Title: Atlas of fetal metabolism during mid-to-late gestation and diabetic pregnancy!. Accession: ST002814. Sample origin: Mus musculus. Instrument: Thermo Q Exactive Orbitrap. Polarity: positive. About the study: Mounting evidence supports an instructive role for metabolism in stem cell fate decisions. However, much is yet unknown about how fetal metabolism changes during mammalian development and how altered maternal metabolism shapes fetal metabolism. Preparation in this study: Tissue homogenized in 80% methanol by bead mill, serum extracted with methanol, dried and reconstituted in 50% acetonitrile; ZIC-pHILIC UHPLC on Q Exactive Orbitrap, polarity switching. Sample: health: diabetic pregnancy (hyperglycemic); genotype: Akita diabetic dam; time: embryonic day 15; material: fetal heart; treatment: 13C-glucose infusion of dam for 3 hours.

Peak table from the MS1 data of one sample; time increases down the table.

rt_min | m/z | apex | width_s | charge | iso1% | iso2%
12.16 | 147.255 | 1.3e4 | 17 | - | - | -
12.16 | 387.030 | 1.3e4 | 24 | - | - | -
12.16 | 367.031 | 1.1e4 | 27 | - | - | -
12.16 | 469.015 | 1.0e4 | 30 | - | - | -
12.16 | 157.122 | 1.0e4 | 402 | - | - | -
12.16 | 435.146 | 9.7e3 | 17 | - | - | -
12.16 | 447.031 | 9.6e3 | 24 | - | - | -
12.16 | 252.049 | 9.1e3 | 59 | - | - | -
12.16 | 451.123 | 9.0e3 | 17 | - | - | -
12.16 | 447.346 | 8.7e3 | 100 | - | - | -
12.16 | 243.137 | 8.1e3 | 30 | - | - | -
12.16 | 169.087 | 7.8e3 | 69 | - | - | -
12.16 | 297.041 | 7.7e3 | 27 | - | - | -
12.16 | 449.022 | 7.7e3 | 13 | - | - | -
12.16 | 253.133 | 7.4e3 | 13 | - | - | -
12.16 | 421.321 | 6.9e3 | 287 | - | - | -
12.16 | 150.076 | 6.8e3 | 160 | - | - | -
12.16 | 156.138 | 6.4e3 | 27 | - | - | -
12.16 | 305.027 | 6.4e3 | 20 | - | - | -
12.16 | 135.080 | 5.9e3 | 298 | - | - | -
12.16 | 299.258 | 5.7e3 | 27 | - | - | -
12.16 | 354.285 | 5.5e3 | 70 | - | - | -
12.16 | 138.066 | 5.2e3 | 59 | - | - | -
12.22 | 283.036 | 1.8e4 | 27 | - | - | -
12.22 | 244.097 | 1.7e4 | 27 | - | - | -
12.22 | 147.098 | 1.6e4 | 24 | - | - | -
12.22 | 307.051 | 9.7e3 | 27 | - | - | -
12.22 | 305.018 | 9.5e3 | 27 | - | - | -
12.22 | 173.117 | 8.9e3 | 318 | - | - | -
12.22 | 216.123 | 5.8e3 | 27 | - | - | -
12.22 | 83.061 | 5.0e3 | 51 | - | - | -
12.27 | 212.012 | 2.0e4 | 44 | - | - | -
12.27 | 331.016 | 7.6e3 | 27 | - | - | -
12.27 | 380.170 | 7.5e3 | 24 | - | - | -
12.33 | 161.092 | 5.8e3 | 136 | - | - | -
12.39 | 117.070 | 9.8e3 | 431 | - | - | -
12.39 | 302.916 | 5.8e3 | 90 | - | - | -
12.44 | 139.018 | 1.8e5 | 375 | - | - | -
12.44 | 175.141 | 3.8e4 | 10 | - | - | -
12.44 | 468.182 | 1.7e4 | 14 | - | - | -
12.44 | 212.119 | 1.0e4 | 114 | - | - | -
12.44 | 125.038 | 8.1e3 | 273 | - | - | -
12.44 | 370.233 | 7.6e3 | 147 | - | - | -
12.44 | 206.102 | 7.0e3 | 179 | - | - | -
12.44 | 113.071 | 6.4e3 | 144 | - | - | -
12.44 | 262.143 | 6.1e3 | 217 | - | - | -
12.50 | 344.058 | 1.9e5 | 17 | 1 | 12 | -
12.50 | 212.061 | 5.1e4 | 142 | - | - | -
12.50 | 366.040 | 4.0e4 | 20 | - | - | -
12.50 | 360.032 | 1.9e4 | 17 | - | - | -
12.50 | 304.066 | 1.7e4 | 14 | - | - | -
12.50 | 555.146 | 1.4e4 | 17 | - | - | -
12.50 | 401.050 | 1.4e4 | 14 | - | - | -
12.50 | 224.128 | 7.0e3 | 210 | - | - | -
12.50 | 202.144 | 6.8e3 | 213 | - | - | -
12.50 | 161.096 | 5.2e3 | 27 | - | - | -
12.50 | 371.315 | 4.7e3 | 21 | - | - | -
12.55 | 175.094 | 8.7e4 | 30 | - | - | -
12.55 | 175.056 | 5.8e4 | 14 | - | - | -
12.55 | 175.125 | 5.0e4 | 34 | - | - | -
12.55 | 175.147 | 4.8e4 | 34 | 1 | 20 | -
12.55 | 175.129 | 3.5e4 | 27 | - | - | -
12.55 | 175.179 | 3.0e4 | 27 | - | - | -
12.55 | 130.098 | 1.6e4 | 38 | - | - | -
12.55 | 388.022 | 1.3e4 | 14 | - | - | -
12.55 | 179.091 | 1.0e4 | 31 | - | - | -
12.55 | 385.072 | 1.0e4 | 17 | - | - | -
12.55 | 177.957 | 9.0e3 | 41 | - | - | -
12.55 | 145.097 | 8.1e3 | 224 | - | - | -
12.55 | 216.066 | 8.0e3 | 291 | - | - | -
12.55 | 184.133 | 7.5e3 | 203 | - | - | -
12.55 | 198.097 | 7.4e3 | 31 | - | - | -
12.55 | 143.011 | 5.3e3 | 175 | - | - | -
12.55 | 264.159 | 4.9e3 | 217 | - | - | -
12.61 | 197.101 | 2.2e5 | 24 | 1 | 8 | -
12.61 | 176.116 | 1.9e5 | 30 | 1 | 6 | -
12.61 | 164.067 | 9.9e4 | 263 | 1 | 6 | -
12.61 | 158.092 | 7.8e4 | 27 | - | - | -
12.61 | 219.083 | 7.1e4 | 24 | - | - | -
12.61 | 386.206 | 5.8e4 | 27 | 1 | 19 | -
12.61 | 219.108 | 2.5e4 | 24 | - | - | -
12.61 | 238.114 | 2.3e4 | 27 | - | - | -
12.61 | 70.065 | 2.0e4 | 30 | - | - | -
12.61 | 257.149 | 1.8e4 | 109 | - | - | -
12.61 | 276.074 | 1.5e4 | 24 | - | - | -
12.61 | 235.056 | 1.2e4 | 24 | - | - | -
12.61 | 253.096 | 1.2e4 | 27 | - | - | -
12.61 | 140.021 | 1.1e4 | 307 | - | - | -
12.61 | 221.017 | 1.0e4 | 186 | - | - | -
12.61 | 317.059 | 1.0e4 | 27 | - | - | -
12.61 | 253.058 | 7.8e3 | 17 | - | - | -
12.61 | 178.986 | 6.8e3 | 186 | - | - | -
12.61 | 172.170 | 6.7e3 | 328 | - | - | -
12.61 | 353.206 | 6.6e3 | 72 | - | - | -
12.61 | 240.925 | 6.6e3 | 87 | - | - | -
12.61 | 162.907 | 6.4e3 | 76 | - | - | -
12.61 | 202.107 | 5.7e3 | 197 | - | - | -
12.61 | 167.107 | 5.6e3 | 203 | - | - | -
12.67 | 175.143 | 1.2e5 | 17 | 1 | 8 | -
12.67 | 212.128 | 6.6e4 | 101 | - | - | -
12.67 | 123.040 | 6.1e4 | 325 | 1 | 13 | -
12.67 | 175.097 | 3.1e4 | 20 | - | - | -
12.67 | 254.092 | 3.0e4 | 27 | - | - | -
12.67 | 295.077 | 2.5e4 | 24 | - | - | -
12.67 | 157.028 | 1.9e4 | 378 | - | - | -
12.67 | 275.091 | 1.8e4 | 165 | - | - | -
12.67 | 237.081 | 1.6e4 | 24 | - | - | -
12.67 | 213.075 | 1.5e4 | 24 | - | - | -
12.67 | 163.033 | 1.3e4 | 256 | - | - | -
12.67 | 165.067 | 1.1e4 | 224 | - | - | -
12.67 | 391.960 | 9.7e3 | 105 | - | - | -
12.67 | 198.905 | 8.3e3 | 180 | - | - | -
12.67 | 295.119 | 7.5e3 | 17 | - | - | -
12.67 | 153.958 | 6.8e3 | 189 | - | - | -
12.67 | 104.082 | 6.4e3 | 69 | - | - | -
12.67 | 187.096 | 6.4e3 | 197 | - | - | -
12.67 | 157.108 | 6.4e3 | 21 | - | - | -
12.67 | 177.086 | 6.0e3 | 301 | - | - | -
12.67 | 166.050 | 5.9e3 | 24 | - | - | -
12.67 | 180.102 | 5.7e3 | 108 | - | - | -
12.67 | 370.000 | 5.5e3 | 130 | - | - | -
12.67 | 434.038 | 5.2e3 | 90 | - | - | -
12.67 | 193.002 | 4.9e3 | 145 | - | - | -
12.72 | 97.992 | 5.2e4 | 385 | - | - | -
12.72 | 201.973 | 1.2e4 | 169 | - | - | -
12.72 | 179.010 | 6.7e3 | 200 | - | - | -
12.72 | 529.985 | 5.9e3 | 88 | - | - | -
12.72 | 176.924 | 5.5e3 | 141 | - | - | -
12.72 | 280.935 | 5.0e3 | 41 | - | - | -
12.72 | 331.002 | 4.7e3 | 130 | - | - | -
12.72 | 183.975 | 4.7e3 | 84 | - | - | -
12.72 | 199.015 | 4.5e3 | 148 | - | - | -
12.78 | 166.064 | 1.6e4 | 260 | - | - | -
12.78 | 313.983 | 1.1e4 | 108 | - | - | -
12.78 | 244.933 | 1.1e4 | 112 | - | - | -
12.78 | 114.055 | 7.3e3 | 301 | - | - | -
12.78 | 262.907 | 6.4e3 | 176 | - | - | -
12.78 | 324.898 | 5.7e3 | 59 | - | - | -
12.78 | 216.123 | 5.5e3 | 52 | - | - | -
12.78 | 188.092 | 5.0e3 | 242 | - | - | -
12.78 | 221.074 | 4.8e3 | 162 | - | - | -
12.78 | 410.031 | 4.2e3 | 52 | - | - | -
12.84 | 180.044 | 4.5e4 | 267 | - | - | -
12.84 | 400.887 | 9.2e3 | 122 | - | - | -
12.84 | 246.922 | 6.0e3 | 70 | - | - | -
12.84 | 157.086 | 4.9e3 | 170 | - | - | -
12.84 | 119.086 | 4.9e3 | 166 | - | - | -
12.84 | 186.185 | 3.6e3 | 28 | - | - | -
12.89 | 322.910 | 1.2e4 | 98 | - | - | -
12.89 | 189.142 | 8.0e3 | 21 | - | - | -
12.89 | 150.027 | 5.9e3 | 192 | - | - | -
12.89 | 220.177 | 4.9e3 | 38 | - | - | -
12.89 | 103.087 | 4.3e3 | 41 | - | - | -
12.89 | 112.076 | 4.0e3 | 24 | - | - | -
12.95 | 211.117 | 2.1e4 | 24 | - | - | -
12.95 | 144.113 | 1.1e4 | 31 | - | - | -
12.95 | 320.969 | 7.1e3 | 126 | - | - | -
12.95 | 214.180 | 4.7e3 | 27 | - | - | -
12.95 | 100.040 | 4.5e3 | 128 | - | - | -
12.95 | 182.009 | 3.9e3 | 35 | - | - | -
12.95 | 154.086 | 3.8e3 | 85 | - | - | -
13.01 | 190.132 | 2.0e4 | 28 | - | - | -
13.01 | 189.162 | 1.3e4 | 17 | - | - | -
13.01 | 396.915 | 1.0e4 | 112 | - | - | -
13.01 | 189.126 | 9.7e3 | 24 | - | - | -
13.06 | 195.968 | 4.8e3 | 77 | - | - | -
13.06 | 226.159 | 3.9e3 | 53 | - | - | -
13.06 | 286.201 | 3.7e3 | 49 | - | - | -
13.12 | 145.108 | 9.0e3 | 28 | - | - | -
13.12 | 399.144 | 4.7e3 | 53 | - | - | -
13.18 | 212.064 | 2.9e4 | 56 | - | - | -
13.18 | 201.112 | 6.1e3 | 176 | - | - | -
13.24 | 212.178 | 2.1e4 | 24 | - | - | -
13.24 | 212.058 | 1.7e4 | 18 | - | - | -
13.24 | 336.914 | 9.3e3 | 21 | - | - | -
13.30 | 156.991 | 6.5e3 | 231 | - | - | -
13.30 | 299.258 | 4.7e3 | 71 | - | - | -
13.30 | 384.221 | 4.5e3 | 39 | - | - | -
13.30 | 100.025 | 3.5e3 | 43 | - | - | -
13.36 | 223.954 | 1.3e4 | 190 | - | - | -
13.36 | 123.007 | 5.1e3 | 148 | - | - | -
13.36 | 240.170 | 4.7e3 | 39 | - | - | -
13.36 | 165.070 | 3.8e3 | 75 | - | - | -
13.36 | 234.090 | 3.5e3 | 18 | - | - | -
13.42 | 239.932 | 1.7e4 | 190 | - | - | -
13.42 | 212.011 | 1.6e4 | 25 | - | - | -
13.42 | 242.999 | 9.2e3 | 158 | - | - | -
13.42 | 277.095 | 5.0e3 | 106 | - | - | -
13.42 | 112.051 | 4.3e3 | 96 | - | - | -
13.42 | 171.088 | 4.3e3 | 32 | - | - | -
13.42 | 335.157 | 4.0e3 | 28 | - | - | -
13.42 | 216.196 | 4.0e3 | 64 | - | - | -
13.42 | 354.023 | 3.4e3 | 39 | - | - | -
13.42 | 344.891 | 3.4e3 | 29 | - | - | -
13.48 | 379.899 | 3.8e3 | 46 | - | - | -
13.48 | 255.232 | 3.5e3 | 25 | - | - | -
13.54 | 141.051 | 3.4e4 | 291 | - | - | -
13.54 | 261.121 | 1.9e4 | 241 | - | - | -
13.54 | 212.115 | 1.0e4 | 96 | - | - | -
13.54 | 174.149 | 3.8e3 | 29 | - | - | -
